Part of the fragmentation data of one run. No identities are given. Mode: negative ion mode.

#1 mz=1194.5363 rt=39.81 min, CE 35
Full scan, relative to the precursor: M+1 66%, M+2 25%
- dominant (30-100%): 1132.4657,1150.4811,1176.5874
- intermediate (5-30%): 662.3951,706.3912,806.5787,934.4536,1164.5198
- minor (0-5%): 788.4020,814.4337,898.5099,942.4335,1158.6238,1175.9485

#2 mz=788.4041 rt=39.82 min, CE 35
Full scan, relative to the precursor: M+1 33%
- dominant (30-100%): 744.4189,770.5138
- intermediate (5-30%): 597.4210,615.5109,641.3851,659.4106,700.4825,726.4399
- minor (0-5%): 356.3678,542.3643,682.3632

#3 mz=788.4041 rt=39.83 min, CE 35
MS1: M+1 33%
- dominant (30-100%): 744.4775,745.4075,770.4504
- intermediate (5-30%): 597.4343,615.4102,641.4468,659.4155,700.4511,726.4841,727.5252,771.5411
- minor (0-5%): 356.3317,542.3327,642.4493

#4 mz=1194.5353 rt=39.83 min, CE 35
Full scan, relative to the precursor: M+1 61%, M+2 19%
- dominant (30-100%): 1132.4387,1150.5251,1176.4841
- intermediate (5-30%): 662.4444,706.3532,934.4769
- minor (0-5%): 788.4479,806.4625,942.6093,1114.5596,1120.5403,1158.5698,1164.1746

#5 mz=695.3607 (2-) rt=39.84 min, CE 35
- dominant (30-100%): 646.5775,677.7310,1275.6517,1293.7029
- intermediate (5-30%): 624.5810,629.0723,637.6597,676.4484,678.3859,1276.8116,1294.7319,1311.6897,1312.7784

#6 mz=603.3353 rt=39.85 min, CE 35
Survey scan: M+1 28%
- dominant (30-100%): 573.3802
- intermediate (5-30%): 315.2694,516.5067,543.4998,555.4202,585.3821
- minor (0-5%): 481.4313,486.3829,498.3423

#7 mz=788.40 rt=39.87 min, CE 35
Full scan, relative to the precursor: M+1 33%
- dominant (30-100%): 744.4063,770.4366
- intermediate (5-30%): 597.4028,615.4978,641.4017,659.5227,700.4437,726.5140
- minor (0-5%): 356.4245,400.3239,542.4065,682.5816

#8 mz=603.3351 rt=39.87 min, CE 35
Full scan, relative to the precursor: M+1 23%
- dominant (30-100%): 573.3979
- intermediate (5-30%): 315.2861,516.3836,543.4551,555.4124,585.3814
- minor (0-5%): 285.2906,481.5038,486.4557,498.3929

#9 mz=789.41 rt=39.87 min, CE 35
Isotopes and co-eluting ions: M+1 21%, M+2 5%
- dominant (30-100%): 744.4857,745.5052,770.4285
- intermediate (5-30%): 542.3342,597.4061,615.4391,641.4299,659.4734,700.4473,726.4650,727.5400,771.4044
- minor (0-5%): 642.4670,660.4396

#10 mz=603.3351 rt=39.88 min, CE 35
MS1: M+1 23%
- dominant (30-100%): 573.4063
- intermediate (5-30%): 315.3307,516.3555,543.3972,555.3945,574.3754,585.3758,586.4130
- minor (0-5%): 285.1701,481.3993,486.4211,498.3895,517.4165,544.3890

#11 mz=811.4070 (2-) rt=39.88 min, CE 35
- dominant (30-100%): 724.5677,738.2483,747.0917,794.1257
- intermediate (5-30%): 660.1509,715.8569,729.2975,739.0060,766.4628,790.2415,791.0098,802.6476,1078.6372,1135.6495

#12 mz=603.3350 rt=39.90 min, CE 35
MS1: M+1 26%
- dominant (30-100%): 573.4713
- intermediate (5-30%): 315.2401,516.4644,543.4050,555.5110,585.3522
- minor (0-5%): 481.3615,486.3824,498.4022

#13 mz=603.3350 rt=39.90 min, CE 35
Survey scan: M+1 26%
- dominant (30-100%): 573.3944,574.3885
- intermediate (5-30%): 315.3010,516.3743,543.4287,555.4539,585.3857,586.3580
- minor (0-5%): 285.2351,481.5281,486.3731,498.4025,517.4438,544.4877

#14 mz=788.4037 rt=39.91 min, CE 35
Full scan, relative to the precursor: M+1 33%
- dominant (30-100%): 744.4053,745.5209,770.4644,771.4321
- intermediate (5-30%): 356.4221,542.3923,597.3077,615.4612,641.4485,642.3881,659.4618,700.4289,726.4074,727.5073

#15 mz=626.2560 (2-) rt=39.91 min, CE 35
- dominant (30-100%): 577.5458,1173.5793
- intermediate (5-30%): 568.8046,596.4150,1155.5450,1156.6207,1174.6366
- minor (0-5%): 470.9506,562.8301,617.0266,617.8725,1138.5714

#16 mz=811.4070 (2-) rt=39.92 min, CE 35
- dominant (30-100%): 724.6094,738.2158,747.0021,794.1125
- intermediate (5-30%): 603.5351,715.7363,729.3032,739.0085,747.6287,766.3936,785.2727,790.4840,1078.5814,1135.6700

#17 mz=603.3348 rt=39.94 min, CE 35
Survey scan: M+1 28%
- dominant (30-100%): 573.3705,574.4985
- intermediate (5-30%): 315.2435,516.3907,543.4146,555.4147,585.3989,586.4961
- minor (0-5%): 285.2791,486.3828,498.4553,517.4603,544.4234

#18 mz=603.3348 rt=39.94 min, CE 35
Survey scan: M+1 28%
- dominant (30-100%): 574.3571,575.4252
- intermediate (5-30%): 316.2258,517.3731,544.4572,556.3858,586.4100,587.3626
- minor (0-5%): 315.2294,499.3528,518.4313,545.3594

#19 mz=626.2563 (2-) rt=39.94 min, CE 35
- dominant (30-100%): 577.5527,1173.5947
- intermediate (5-30%): 568.7531,595.2913,596.3902,1155.5691,1156.5898,1174.6625
- minor (0-5%): 519.9437,607.3261,608.4465,617.5682,1137.6257

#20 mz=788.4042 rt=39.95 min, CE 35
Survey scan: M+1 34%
- dominant (30-100%): 745.5090,746.5148,771.4223,772.3981
- intermediate (5-30%): 616.4437,642.3763,643.3351,660.4171,661.4799,701.4329,702.5605,727.3500,728.5132,744.6938

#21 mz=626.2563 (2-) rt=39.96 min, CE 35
- dominant (30-100%): 577.5524,1173.5222
- intermediate (5-30%): 519.9756,568.9131,578.4455,596.5206,597.4078,609.4153,617.3243,1155.4950,1156.5471,1174.6111
- minor (0-5%): 1157.5635

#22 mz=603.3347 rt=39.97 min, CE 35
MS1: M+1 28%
- dominant (30-100%): 574.3315
- intermediate (5-30%): 517.4168,544.3250,556.3839,575.4020,586.3992
- minor (0-5%): 316.2230,499.3504,516.4730,518.4147,587.4626

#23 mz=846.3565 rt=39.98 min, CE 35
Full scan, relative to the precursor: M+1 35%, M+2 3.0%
- dominant (30-100%): 242.0315
- minor (0-5%): 801.5308,802.4368,827.7778,828.5463

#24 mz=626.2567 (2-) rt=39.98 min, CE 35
- dominant (30-100%): 577.5410,1155.5327,1173.5903
- intermediate (5-30%): 595.2974,596.3757,1156.6620,1174.6102
- minor (0-5%): 470.8304,568.6340,607.4461,608.2731,616.2971,617.3735,1137.4607

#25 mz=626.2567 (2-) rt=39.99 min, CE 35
- dominant (30-100%): 577.5414,597.3806,1173.5981
- intermediate (5-30%): 520.0637,578.4647,596.4144,609.3611,617.2250,1155.5670,1156.5320,1174.5715
- minor (0-5%): 471.1501,568.7103,569.4669

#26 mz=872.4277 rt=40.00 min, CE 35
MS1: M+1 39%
- dominant (30-100%): 727.4603,757.4721,842.5313,854.4308
- intermediate (5-30%): 330.2216,458.2420,557.4231,599.4444,709.3436,710.3102,739.4156,824.6242,855.4769
- minor (0-5%): 598.4054

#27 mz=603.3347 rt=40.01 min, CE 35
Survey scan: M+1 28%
- dominant (30-100%): 574.3507
- intermediate (5-30%): 517.3979,544.4420,556.2972,575.3864,586.3971
- minor (0-5%): 315.2636,316.2322,499.3891,518.4754,587.3901

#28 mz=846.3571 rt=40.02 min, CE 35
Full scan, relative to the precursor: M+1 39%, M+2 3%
- dominant (30-100%): 241.9458
- minor (0-5%): 802.3444,828.5893

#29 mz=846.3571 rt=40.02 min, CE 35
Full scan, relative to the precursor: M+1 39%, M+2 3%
- dominant (30-100%): 242.0664

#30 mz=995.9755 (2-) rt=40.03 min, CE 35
- dominant (30-100%): 965.2620,974.3394
- intermediate (5-30%): 880.2742,901.8066,923.3132,956.2979,966.1528,978.1093,978.7561
- minor (0-5%): 866.2703,975.5819,986.9725,1087.5529

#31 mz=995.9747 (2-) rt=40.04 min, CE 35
- dominant (30-100%): 965.2268,974.2041
- intermediate (5-30%): 879.9957,901.0242,902.0480,923.0178,956.2412,966.3174,977.8857,978.6790
- minor (0-5%): 775.5074,844.1638,923.6890,1517.6578

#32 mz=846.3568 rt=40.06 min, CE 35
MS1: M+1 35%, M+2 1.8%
- dominant (30-100%): 242.0036

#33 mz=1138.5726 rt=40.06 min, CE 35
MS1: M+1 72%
- dominant (30-100%): 1023.5394
- intermediate (5-30%): 773.4088,1006.5355,1120.4498
- minor (0-5%): 756.4390,761.6172

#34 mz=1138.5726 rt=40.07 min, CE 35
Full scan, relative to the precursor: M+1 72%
- dominant (30-100%): 1023.5659,1024.6108,1120.4697
- intermediate (5-30%): 756.4301,773.4281,774.3990,1006.5469,1121.5173
- minor (0-5%): 517.3750,755.4985,886.4595,1005.6628,1007.5591

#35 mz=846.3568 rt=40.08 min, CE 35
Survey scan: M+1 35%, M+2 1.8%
- dominant (30-100%): 242.0813
- minor (0-5%): 243.0761,828.4824,829.3267

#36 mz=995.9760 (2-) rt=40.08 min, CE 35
- dominant (30-100%): 964.9974,965.6956,974.3380
- intermediate (5-30%): 866.3280,902.1809,923.1648,956.7054,975.2664,978.3153,979.1135
- minor (0-5%): 775.4231,901.2623,953.4705,955.9951

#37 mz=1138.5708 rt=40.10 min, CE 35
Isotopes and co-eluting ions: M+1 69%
- dominant (30-100%): 1023.5596
- intermediate (5-30%): 773.5236,1006.5870,1120.4502
- minor (0-5%): 755.4114,756.4248,1005.6484

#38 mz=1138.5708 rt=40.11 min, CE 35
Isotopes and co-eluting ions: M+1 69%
- dominant (30-100%): 1023.5697,1024.5651,1120.5291
- intermediate (5-30%): 756.4623,773.4623,1006.5098,1121.5863
- minor (0-5%): 517.4335,774.4423,886.5066,1007.5571

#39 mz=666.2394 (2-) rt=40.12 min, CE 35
- dominant (30-100%): 617.4797,1253.5273
- intermediate (5-30%): 568.3184,608.7819,1137.5032,1155.5521,1156.5916,1235.4569,1236.5612,1254.6113
- minor (0-5%): 568.9422,609.4736,626.4500,1138.5924

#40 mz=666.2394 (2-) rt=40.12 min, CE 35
- dominant (30-100%): 617.5532,1253.4918,1254.5052
- intermediate (5-30%): 568.4489,608.6971,618.4083,1155.5361,1156.5680,1235.4613,1255.4968
- minor (0-5%): 657.6641,1137.2544,1236.4836

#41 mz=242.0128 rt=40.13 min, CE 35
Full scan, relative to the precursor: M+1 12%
- dominant (30-100%): 161.9811

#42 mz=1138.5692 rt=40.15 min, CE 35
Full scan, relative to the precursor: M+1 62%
- dominant (30-100%): 1023.5298
- intermediate (5-30%): 773.4897,1006.6208,1120.4670
- minor (0-5%): 517.4265,755.4888,756.5326,886.5796,962.5271,1005.8311

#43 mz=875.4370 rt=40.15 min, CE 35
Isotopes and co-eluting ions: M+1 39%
- dominant (30-100%): 831.4306,857.4715
- intermediate (5-30%): 684.3833,702.4919,728.4916,746.5195,787.4536,813.4448
- minor (0-5%): 629.4658,769.4374

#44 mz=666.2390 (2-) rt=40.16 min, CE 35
- dominant (30-100%): 617.4308,1253.4977
- intermediate (5-30%): 568.3637,568.9713,608.8627,1137.5054,1155.5415,1156.6268,1235.5000,1236.4963,1254.4940
- minor (0-5%): 1138.6685

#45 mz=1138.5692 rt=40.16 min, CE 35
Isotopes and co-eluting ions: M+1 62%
- dominant (30-100%): 1023.5466,1024.5607
- intermediate (5-30%): 755.5135,756.4752,773.3979,1006.5347,1120.4946,1121.4701
- minor (0-5%): 517.4962,774.4759,886.4711,962.6145,1005.5513

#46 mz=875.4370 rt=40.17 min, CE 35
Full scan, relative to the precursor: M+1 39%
- dominant (30-100%): 831.5074,832.4602,857.4817
- intermediate (5-30%): 629.4068,684.4644,702.4479,728.4154,746.4314,787.4579,813.4883,814.4462,858.5361
- minor (0-5%): 729.5475,788.5667

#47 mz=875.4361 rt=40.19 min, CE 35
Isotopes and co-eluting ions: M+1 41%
- dominant (30-100%): 831.5328,857.4846
- intermediate (5-30%): 684.4632,702.5031,728.4653,746.4317,787.4678,813.5086
- minor (0-5%): 629.4739

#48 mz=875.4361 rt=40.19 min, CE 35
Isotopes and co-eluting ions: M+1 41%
- dominant (30-100%): 831.4672,832.4234,857.4449
- intermediate (5-30%): 629.3821,684.4033,702.4297,728.4568,746.4590,787.5207,813.4666,814.4858,858.4640
- minor (0-5%): 729.5884,747.5632

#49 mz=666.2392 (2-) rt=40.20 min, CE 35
- dominant (30-100%): 617.4987,1253.5145
- intermediate (5-30%): 568.3353,608.7700,1155.5692,1156.6609,1235.4838,1236.5179,1254.6500
- minor (0-5%): 510.9351,568.9583,1137.4801,1138.5437

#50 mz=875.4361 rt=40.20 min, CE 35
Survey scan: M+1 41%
- dominant (30-100%): 832.5098,858.4706
- intermediate (5-30%): 703.5170,729.4721,747.4802,788.5434,814.4310,815.4816,831.9045,833.4916,859.4625
- minor (0-5%): 630.4543,685.4634,730.5726

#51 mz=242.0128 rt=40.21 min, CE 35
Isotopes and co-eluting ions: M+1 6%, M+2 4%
- dominant (30-100%): 161.9879

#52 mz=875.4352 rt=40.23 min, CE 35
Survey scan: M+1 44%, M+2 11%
- dominant (30-100%): 831.4827,832.4354,857.4157
- intermediate (5-30%): 684.3964,702.3561,728.4197,746.4122,787.4775,813.4462,814.4789,858.4661
- minor (0-5%): 629.3024,747.5300,788.5323

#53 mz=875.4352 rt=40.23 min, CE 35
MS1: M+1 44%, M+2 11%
- dominant (30-100%): 832.4145,858.4425
- intermediate (5-30%): 729.4811,747.5273,788.5336,814.4452,815.5198,833.4675,859.4883
- minor (0-5%): 630.4113,685.4688,703.5208

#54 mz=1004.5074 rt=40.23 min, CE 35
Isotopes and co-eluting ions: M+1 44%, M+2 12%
- dominant (30-100%): 475.3246,621.3635,701.2616,718.4951,986.6447,987.5947
- intermediate (5-30%): 493.4207,603.3396,604.4805,656.4297,735.3752,779.5221,823.4210
- minor (0-5%): 969.4867

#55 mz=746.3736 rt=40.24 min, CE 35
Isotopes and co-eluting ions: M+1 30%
- dominant (30-100%): 437.3586,615.3544
- intermediate (5-30%): 238.0587,290.2315,306.2716,326.2431,455.4387,571.4184,728.5079,729.4956
- minor (0-5%): 324.3107,684.4728

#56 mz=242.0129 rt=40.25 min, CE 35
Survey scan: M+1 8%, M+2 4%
- dominant (30-100%): 161.9884

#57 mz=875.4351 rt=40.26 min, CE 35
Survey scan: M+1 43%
- dominant (30-100%): 832.4847,833.5481,858.4995
- intermediate (5-30%): 729.4615,747.4794,788.5312,814.5071,815.5573,831.7375,857.8887,859.4742
- minor (0-5%): 685.4478,703.5425,730.5333

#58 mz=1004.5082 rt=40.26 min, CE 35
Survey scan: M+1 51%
- dominant (30-100%): 475.3128,701.4605,718.3809,986.4720,987.4819
- intermediate (5-30%): 493.4142,586.4536,603.4111,604.4736,621.3710,656.4550,735.3691,779.4938,823.4674

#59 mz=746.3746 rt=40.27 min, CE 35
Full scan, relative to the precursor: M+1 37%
- dominant (30-100%): 437.2503,615.3524
- intermediate (5-30%): 238.0550,290.0980,306.1679,324.1441,326.2443,455.3846,571.5262,728.3668,729.4349
- minor (0-5%): 280.1101,674.5552,684.5672

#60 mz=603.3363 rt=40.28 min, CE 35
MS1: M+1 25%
- dominant (30-100%): 573.4129
- intermediate (5-30%): 315.2189,516.3432,543.4403,555.3758,585.3923
- minor (0-5%): 285.2035,481.5486,486.4652,498.3754

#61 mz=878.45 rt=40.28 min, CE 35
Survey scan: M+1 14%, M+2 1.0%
- dominant (30-100%): 833.5331,834.4779,859.4244
- intermediate (5-30%): 704.4810,730.4602,747.6247,748.4680,789.4933,815.4746,816.5604,832.7070,860.4522
- minor (0-5%): 631.3787,686.4626

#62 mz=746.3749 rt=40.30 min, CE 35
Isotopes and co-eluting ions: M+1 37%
- dominant (30-100%): 437.2834,615.3190
- intermediate (5-30%): 238.1604,290.1497,306.1836,324.2293,326.3337,455.3937,571.3720,728.3745,729.4066
- minor (0-5%): 684.4231

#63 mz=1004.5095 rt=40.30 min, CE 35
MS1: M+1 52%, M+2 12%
- dominant (30-100%): 475.2841,701.4509,718.3629,986.6095,987.5295
- intermediate (5-30%): 493.4145,603.3639,604.3723,621.4631,656.3383,700.6403,779.5312,823.5508,834.4677

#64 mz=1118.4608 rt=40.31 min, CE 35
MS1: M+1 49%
- dominant (30-100%): 875.5062
- intermediate (5-30%): 955.4071

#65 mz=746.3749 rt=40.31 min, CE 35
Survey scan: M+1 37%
- dominant (30-100%): 437.3152,438.4008,615.3222,616.3816
- intermediate (5-30%): 238.1644,290.2051,306.0583,324.1527,326.2827,455.3398,456.3863,571.3928,572.5251,729.3900

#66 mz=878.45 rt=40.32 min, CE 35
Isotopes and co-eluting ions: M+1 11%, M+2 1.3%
- dominant (30-100%): 833.4144,859.4482
- intermediate (5-30%): 730.5183,748.4714,815.5355,816.4932,834.4613,860.4539
- minor (0-5%): 631.3808,686.4896,704.5048,789.5397

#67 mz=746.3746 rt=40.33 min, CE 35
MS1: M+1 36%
- dominant (30-100%): 437.2968,615.3685,616.3483
- intermediate (5-30%): 238.1775,290.2014,306.2701,324.3070,326.3069,327.3535,438.3378,455.3185,571.3892,728.3937,729.4213

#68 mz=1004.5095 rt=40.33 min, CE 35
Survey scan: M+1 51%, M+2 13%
- dominant (30-100%): 475.3009,701.3770,986.4877,987.5359,988.5503
- intermediate (5-30%): 476.3145,603.5459,604.4229,621.4041,656.4060,702.4653,718.4343,719.3971,823.4670

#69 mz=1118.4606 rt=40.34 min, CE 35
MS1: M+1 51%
- dominant (30-100%): 875.4203
- minor (0-5%): 955.4703

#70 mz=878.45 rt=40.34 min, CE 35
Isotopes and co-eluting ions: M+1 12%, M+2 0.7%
- dominant (30-100%): 833.3961,834.5531,859.4263,860.4332
- intermediate (5-30%): 730.4309,748.5075,789.4645,815.4610,816.5462
- minor (0-5%): 704.4843,747.6568,749.5063,790.4501,814.7884

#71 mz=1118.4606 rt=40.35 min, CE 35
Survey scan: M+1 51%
- dominant (30-100%): 875.4624
- intermediate (5-30%): 876.5546,955.3187

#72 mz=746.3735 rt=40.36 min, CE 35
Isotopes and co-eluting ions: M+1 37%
- dominant (30-100%): 437.3220,615.3538,616.3409
- intermediate (5-30%): 238.0847,290.1352,306.1420,324.2133,326.2509,438.3587,455.3701,571.4512,684.4135,728.3340,729.4155

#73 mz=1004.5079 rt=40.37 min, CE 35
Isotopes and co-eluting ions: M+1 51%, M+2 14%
- dominant (30-100%): 475.3266,701.3652,718.3691,986.5083,987.5031,988.5607
- intermediate (5-30%): 476.3496,603.4377,604.3678,621.3697,622.4725,702.4001,719.4833,823.4590

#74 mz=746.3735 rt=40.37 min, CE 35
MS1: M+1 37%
- dominant (30-100%): 437.3126,438.3188,616.3831
- intermediate (5-30%): 290.1962,291.2239,326.2702,327.2822,439.4019,456.3859,572.3890,615.5287,617.3802,729.4344,730.4119

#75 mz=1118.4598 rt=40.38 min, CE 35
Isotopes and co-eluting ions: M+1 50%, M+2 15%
- dominant (30-100%): 875.5078
- intermediate (5-30%): 955.3466

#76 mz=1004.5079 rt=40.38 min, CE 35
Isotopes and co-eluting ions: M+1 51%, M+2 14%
- dominant (30-100%): 475.2786,476.2937,702.3417,987.6870,988.5509,989.4963
- intermediate (5-30%): 477.4118,604.3558,605.3589,622.4067,703.4509,718.4212,719.4204,824.5399

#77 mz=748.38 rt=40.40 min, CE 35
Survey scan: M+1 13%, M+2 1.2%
- dominant (30-100%): 437.3020,438.3319,439.4044,615.5001,616.3737,617.3519
- intermediate (5-30%): 290.1353,291.1492,326.2738,327.2710,455.4373,456.4011,730.3937,731.5120

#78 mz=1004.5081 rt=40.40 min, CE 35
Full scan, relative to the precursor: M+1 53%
- dominant (30-100%): 475.2938,476.4035,701.3104,986.4626,987.4851,988.5144
- intermediate (5-30%): 603.4079,604.3730,621.3835,622.4163,702.4253,718.4056,719.4735,823.4619

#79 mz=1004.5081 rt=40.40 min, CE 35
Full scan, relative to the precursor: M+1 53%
- dominant (30-100%): 475.3314,476.2952,987.5271,988.5155,989.5262
- intermediate (5-30%): 477.3107,604.4199,605.4139,621.3948,622.4005,701.3047,702.3741,719.4023,824.4923

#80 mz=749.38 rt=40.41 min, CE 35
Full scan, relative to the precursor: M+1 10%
- dominant (30-100%): 438.3414,439.3262,616.3691,617.3837,618.4783
- intermediate (5-30%): 290.1848,326.2691,327.2874,437.3057,440.4223,456.4103,457.3255,573.4090,731.4115

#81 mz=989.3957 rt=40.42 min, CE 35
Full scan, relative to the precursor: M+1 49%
- dominant (30-100%): 746.3879,908.1466,931.2206,947.9899,956.6318,957.7388,958.6090,966.7004,967.5349,970.7031,971.4583,973.5229
- intermediate (5-30%): 878.5925,952.4557

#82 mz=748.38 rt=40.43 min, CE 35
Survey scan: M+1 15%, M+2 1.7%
- dominant (30-100%): 437.3588,438.3043,439.3732,615.6577,616.3840,617.4012
- intermediate (5-30%): 290.1580,326.2601,327.3051,456.3704,457.4247,573.3572,730.4458,731.4806

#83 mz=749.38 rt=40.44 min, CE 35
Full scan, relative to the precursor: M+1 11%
- dominant (30-100%): 438.3248,439.3703,616.3622,617.3892
- intermediate (5-30%): 326.2446,327.2552,328.2833,437.4174,440.4020,456.4227,573.4158,618.4497,730.4009,731.4575

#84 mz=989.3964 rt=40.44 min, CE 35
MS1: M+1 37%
- dominant (30-100%): 957.1614,966.5363,967.3511,971.4941
- intermediate (5-30%): 325.1937,702.2419,820.5526,899.5054,908.1454,924.6444,949.0769,958.3234,959.0764,970.3230

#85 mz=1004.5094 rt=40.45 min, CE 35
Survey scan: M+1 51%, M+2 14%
- dominant (30-100%): 475.2665,476.2682,988.4668,989.5051
- intermediate (5-30%): 477.4229,604.3527,605.3428,621.3828,622.4287,702.3591,703.4799,718.5178,719.4782,987.5127

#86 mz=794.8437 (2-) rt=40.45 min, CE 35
- dominant (30-100%): 730.5250,770.9985,779.9329,780.5573
- intermediate (5-30%): 625.8181,690.4612,706.6148,715.7116,721.7307,759.4238,777.1407,785.9399,830.4550,1234.5667

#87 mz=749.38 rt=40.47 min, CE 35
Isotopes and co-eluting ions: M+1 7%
- dominant (30-100%): 438.2692,439.3438,617.3647,618.3671
- intermediate (5-30%): 290.2698,326.2350,327.2779,328.3813,437.3046,440.3260,457.3615,615.6042,616.4112,731.4027

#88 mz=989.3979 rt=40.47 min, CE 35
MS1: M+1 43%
- dominant (30-100%): 966.7156,967.4982
- intermediate (5-30%): 771.7303,894.4589,899.2987,908.2063,935.3044,945.7805,952.3494,953.2722,957.0837,958.1168,970.3663,971.2476

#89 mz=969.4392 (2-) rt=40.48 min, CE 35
- dominant (30-100%): 937.6730,938.7007,947.6490
- intermediate (5-30%): 831.4382,893.7957,906.6409,915.6310,928.6982,929.7139,945.6741,951.6770,954.6848,1103.4634
- minor (0-5%): 809.5629

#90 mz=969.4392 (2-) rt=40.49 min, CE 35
- dominant (30-100%): 937.8104,938.7869,947.7529
- intermediate (5-30%): 809.7945,832.0699,906.6868,915.7363,928.4780,929.1112,939.6055,945.6249,948.5773,951.6754,954.7312

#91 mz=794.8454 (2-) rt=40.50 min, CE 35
- dominant (30-100%): 721.5621,730.4452,771.1564,780.1182
- intermediate (5-30%): 625.8384,678.1535,706.3644,715.5981,731.0487,759.3677,762.1212,777.2357,785.9713,830.4096

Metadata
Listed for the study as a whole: food metagenome, blank sample
Mass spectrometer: LTQ-FT (Thermo Fisher Scientific)
Run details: food: Yogurt; organism: food metagenome
Dataset: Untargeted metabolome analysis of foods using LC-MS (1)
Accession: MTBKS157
